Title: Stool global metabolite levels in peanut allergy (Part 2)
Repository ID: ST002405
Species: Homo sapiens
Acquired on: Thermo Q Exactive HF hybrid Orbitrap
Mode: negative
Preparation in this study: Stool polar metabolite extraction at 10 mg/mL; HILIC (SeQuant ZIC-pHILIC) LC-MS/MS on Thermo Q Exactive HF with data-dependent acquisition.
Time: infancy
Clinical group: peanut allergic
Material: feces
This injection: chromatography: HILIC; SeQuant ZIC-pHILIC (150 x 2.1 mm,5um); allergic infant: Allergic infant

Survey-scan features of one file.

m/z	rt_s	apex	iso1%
128.3790	475	2.0e5	-
128.0495	475	1.7e5	-
352.0820	475	1.6e5	-
131.0089	475	1.5e5	-
139.0800	475	1.3e5	-
125.0347	475	1.1e5	-
267.0733	475	9.5e4	-
328.1148	475	7.7e4	-
189.0512	475	6.6e4	-
77.8118	475	5.9e4	-
157.0612	475	5.6e4	-
383.1572	476	2.4e5	19
370.1616	476	1.5e5	-
207.0505	476	1.5e5	-
201.0400	476	1.2e5	-
163.0978	476	1.1e5	-
206.0452	476	9.6e4	-
167.1183	476	8.9e4	-
175.0240	476	8.8e4	-
131.0702	476	6.0e4	-
162.0484	476	5.8e4	-
202.0714	476	5.7e4	-
107.8833	476	5.5e4	-
486.2570	476	5.5e4	-
230.0665	476	5.4e4	-
128.0706	476	4.5e4	-
137.0236	478	2.1e5	-
184.5769	478	1.1e5	-
199.0970	478	7.7e4	-
226.0567	478	7.6e4	-
385.1363	478	7.2e4	-
405.1701	478	6.6e4	-
85.0283	478	6.5e4	-
336.0807	478	6.2e4	-
185.1026	480	3.0e5	-
185.0117	480	2.9e5	-
251.1149	480	2.6e5	-
475.1506	480	1.7e5	22
349.1248	480	1.6e5	-
189.0875	480	1.3e5	-
317.1354	480	1.2e5	-
163.0236	480	1.1e5	-
947.3584	480	1.1e5	-
135.0655	480	9.1e4	-
174.0961	480	7.6e4	-
230.0801	480	7.5e4	-
132.0913	480	7.4e4	-
260.1038	480	5.4e4	-
129.0915	480	4.5e4	-
189.5927	481	2.1e5	-
274.0932	481	1.8e5	-
278.1242	481	1.8e5	-
193.0708	481	1.5e5	-
133.0862	481	1.4e5	-
546.2420	481	1.3e5	28
163.0225	481	1.1e5	-
165.0763	481	1.0e5	-
142.0502	481	9.6e4	-
330.1668	481	9.3e4	-
223.0831	481	7.7e4	-
130.0504	481	7.7e4	-
131.0836	481	7.2e4	-
211.5881	481	7.0e4	-
95.9789	481	7.0e4	-
114.0551	481	6.6e4	-
403.1831	481	6.5e4	-
461.1677	481	6.1e4	-
335.1247	481	5.8e4	-
412.1554	481	5.5e4	-
325.1149	481	5.3e4	-
308.0808	481	4.7e4	-
185.1012	483	3.5e5	-
207.0382	483	2.8e5	-
186.0533	483	1.5e5	-
401.1676	483	1.2e5	-
191.0191	483	1.2e5	-
219.0505	483	1.0e5	-
360.1045	483	7.5e4	-
91.0384	483	7.5e4	-
261.0880	483	6.2e4	-
248.0773	483	5.4e4	-
227.0669	483	4.4e4	-
129.7349	483	4.3e4	-
130.4392	483	4.2e4	-
126.0164	485	2.6e5	-
166.0537	485	2.2e5	-
275.1134	485	1.9e5	-
146.0765	485	1.7e5	-
98.0236	485	9.4e4	-
283.2642	485	9.1e4	-
209.0409	485	8.5e4	-
91.0388	485	8.3e4	-
343.2348	485	6.0e4	-
165.0404	485	5.9e4	-
96.9763	485	5.5e4	-
144.0782	485	4.2e4	-
332.1097	486	2.9e5	16
339.1306	486	2.1e5	-
241.1081	486	1.1e5	-
330.0943	486	7.6e4	-
